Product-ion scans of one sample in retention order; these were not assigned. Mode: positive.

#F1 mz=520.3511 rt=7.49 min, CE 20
{"msms": [[86.0969,4.3],[104.1076,94.3],[105.1111,3.5],[184.0735,100.0],[185.0766,4.5],[502.3306,5.5],[504.3430,4.2],[518.3273,3.1]]}

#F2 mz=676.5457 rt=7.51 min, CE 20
{"msms": [[184.0727,100.0],[676.5472,17.2]]}

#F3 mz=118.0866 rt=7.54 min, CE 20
{"msms": [[118.0865,100.0]]}

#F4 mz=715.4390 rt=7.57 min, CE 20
{"msms": [[184.0733,100.0]]}

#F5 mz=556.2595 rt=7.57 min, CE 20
{"msms": [[496.3398,100.0]]}

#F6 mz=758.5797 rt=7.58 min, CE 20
{"msms": [[184.0734,75.0],[185.0775,4.2],[756.5600,4.3],[758.5704,100.0]]}

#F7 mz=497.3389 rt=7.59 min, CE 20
{"msms": [[86.0965,4.7],[104.1075,83.9],[105.1109,5.1],[184.0734,100.0],[185.0759,6.8],[478.3306,8.0],[497.3444,44.0]]}

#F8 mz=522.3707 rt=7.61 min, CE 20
{"msms": [[86.0967,3.9],[104.1075,95.4],[105.1108,6.3],[184.0735,100.0],[185.0769,5.8],[502.3322,3.1],[506.3601,4.2],[520.3423,62.6]]}

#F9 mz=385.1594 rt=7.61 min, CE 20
{"msms": [[120.0803,78.1],[166.0863,78.9],[265.1201,100.0]]}

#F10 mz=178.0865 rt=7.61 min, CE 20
{"msms": [[178.0871,100.0]]}

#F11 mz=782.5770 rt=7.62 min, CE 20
{"msms": [[184.0732,100.0],[780.5549,10.2],[782.5718,64.6]]}

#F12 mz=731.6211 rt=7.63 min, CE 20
{"msms": [[184.0736,100.0],[729.5892,34.9]]}

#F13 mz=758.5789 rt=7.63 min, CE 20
{"msms": [[184.0732,75.3],[185.0772,3.8],[756.5523,4.3],[758.5710,100.0]]}

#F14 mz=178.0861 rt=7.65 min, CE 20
{"msms": [[132.0421,8.5],[178.0855,100.0]]}

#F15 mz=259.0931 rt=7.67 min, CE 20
{"msms": [[84.0446,40.2],[130.0502,100.0],[131.0531,5.2]]}

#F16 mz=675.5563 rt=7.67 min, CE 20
{"msms": [[184.0734,100.0],[185.0760,6.8],[673.5322,6.2]]}

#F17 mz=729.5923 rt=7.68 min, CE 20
{"msms": [[184.0731,100.0],[729.5878,26.3]]}

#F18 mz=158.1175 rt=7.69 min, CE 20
{"msms": [[98.0965,6.3],[158.1174,100.0]]}

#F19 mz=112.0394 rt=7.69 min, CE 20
{"msms": [[95.0372,72.5],[112.0396,100.0]]}

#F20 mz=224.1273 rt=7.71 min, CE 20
{"msms": [[123.0441,100.0],[224.1304,76.5]]}

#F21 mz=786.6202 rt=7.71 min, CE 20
{"msms": [[184.0732,100.0],[185.0748,5.1],[783.5706,11.2],[784.5854,66.7]]}

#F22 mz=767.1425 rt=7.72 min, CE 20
{"msms": [[184.0719,100.0]]}

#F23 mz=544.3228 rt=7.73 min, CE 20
{"msms": [[104.1074,100.0],[184.0730,97.2],[542.3243,28.7]]}

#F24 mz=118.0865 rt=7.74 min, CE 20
{"msms": [[118.0864,100.0]]}

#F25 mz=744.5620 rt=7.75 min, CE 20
{"msms": [[184.0735,100.0],[744.5628,64.4]]}

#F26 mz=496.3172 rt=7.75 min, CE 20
{"msms": [[86.0965,4.9],[104.1074,90.4],[105.1107,4.6],[184.0734,100.0],[185.0769,7.4],[478.3293,7.2]]}

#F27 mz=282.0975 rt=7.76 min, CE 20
{"msms": [[73.0288,67.8],[152.0314,39.6],[282.0995,100.0]]}

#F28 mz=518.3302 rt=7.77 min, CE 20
{"msms": [[86.0963,4.8],[104.1075,100.0],[105.1101,3.5],[184.0733,99.7],[185.0766,3.7],[258.1086,3.9],[502.3283,7.0],[503.3329,3.1],[518.3242,8.8]]}

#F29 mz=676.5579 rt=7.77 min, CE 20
{"msms": [[184.0730,100.0],[185.0750,6.2],[663.4529,7.8]]}

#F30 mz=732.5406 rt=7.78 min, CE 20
{"msms": [[184.0731,100.0],[729.5915,17.1],[730.5347,13.5],[730.5977,17.9]]}

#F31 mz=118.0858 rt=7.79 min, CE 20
{"msms": [[118.0868,100.0]]}

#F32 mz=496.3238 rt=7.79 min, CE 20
{"msms": [[86.0965,4.0],[104.1074,87.5],[105.1107,5.0],[184.0732,100.0],[185.0763,6.0],[478.3305,8.1],[494.3251,3.1]]}

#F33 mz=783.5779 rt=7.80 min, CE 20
{"msms": [[184.0726,100.0],[185.0763,5.4],[783.5732,22.4]]}

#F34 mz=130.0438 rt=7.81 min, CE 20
{"msms": [[84.0449,100.0],[85.0485,8.1]]}

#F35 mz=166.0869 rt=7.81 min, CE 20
{"msms": [[120.0816,100.0]]}

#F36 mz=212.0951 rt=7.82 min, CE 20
{"msms": [[212.0960,100.0]]}

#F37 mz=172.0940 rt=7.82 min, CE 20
{"msms": [[68.0496,71.9],[112.0394,58.3],[114.0555,100.0]]}

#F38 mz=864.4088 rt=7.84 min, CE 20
{"msms": [[864.4056,100.0]]}

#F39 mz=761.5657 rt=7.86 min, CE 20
{"msms": [[184.0731,100.0],[185.0765,9.8],[434.2057,6.2],[435.2074,3.1],[758.5692,51.4],[759.5743,77.8]]}

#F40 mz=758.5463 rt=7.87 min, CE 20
{"msms": [[184.0730,100.0],[185.0759,5.6],[434.2036,3.9],[756.5464,4.4]]}

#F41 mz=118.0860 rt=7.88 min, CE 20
{"msms": [[118.0866,100.0]]}

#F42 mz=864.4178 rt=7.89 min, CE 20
{"msms": [[418.1953,6.6],[489.2326,8.3],[576.2618,7.9],[864.4106,100.0]]}

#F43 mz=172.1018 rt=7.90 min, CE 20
{"msms": [[114.0553,100.0]]}

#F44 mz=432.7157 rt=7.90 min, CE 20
{"msms": [[144.1021,100.0]]}

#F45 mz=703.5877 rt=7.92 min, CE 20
{"msms": [[184.0733,100.0],[185.0768,4.9],[701.5624,12.0]]}

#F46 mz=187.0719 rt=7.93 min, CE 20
{"msms": [[84.0448,100.0]]}

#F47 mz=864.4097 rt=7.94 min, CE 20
{"msms": [[418.1937,7.4],[489.2333,7.4],[576.2670,9.1],[633.2920,3.9],[690.3152,4.1],[747.3391,3.5],[864.4102,100.0]]}

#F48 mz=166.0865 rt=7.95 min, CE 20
{"msms": [[120.0810,100.0],[166.0842,76.3]]}

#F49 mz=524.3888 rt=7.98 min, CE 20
{"msms": [[86.0969,3.7],[104.1078,88.5],[105.1112,7.5],[184.0731,100.0],[185.0761,5.0],[258.1098,3.8],[504.3446,4.1],[506.3644,7.9],[522.3567,70.9]]}

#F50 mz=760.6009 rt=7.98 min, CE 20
{"msms": [[184.0732,85.9],[185.0764,3.3],[758.5695,100.0]]}

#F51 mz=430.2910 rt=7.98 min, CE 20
{"msms": [[144.1020,100.0],[155.0107,14.1],[287.1958,71.3],[288.2020,13.1],[313.2734,36.6],[393.2421,30.9],[394.2447,11.9]]}

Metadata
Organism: Homo sapiens
Instrument: Bruker Impact II QqTOF
Sample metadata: method: HILIC; SeQuant ZIC-pHILIC Column; Bruker Impact II QqTOF; clinical group: decompensated NAFLD-related cirrhosis; material: serum; chromatography: HILIC; SeQuant ZIC-pHILIC Column
Title: Cirrhosis-related metabolomics study
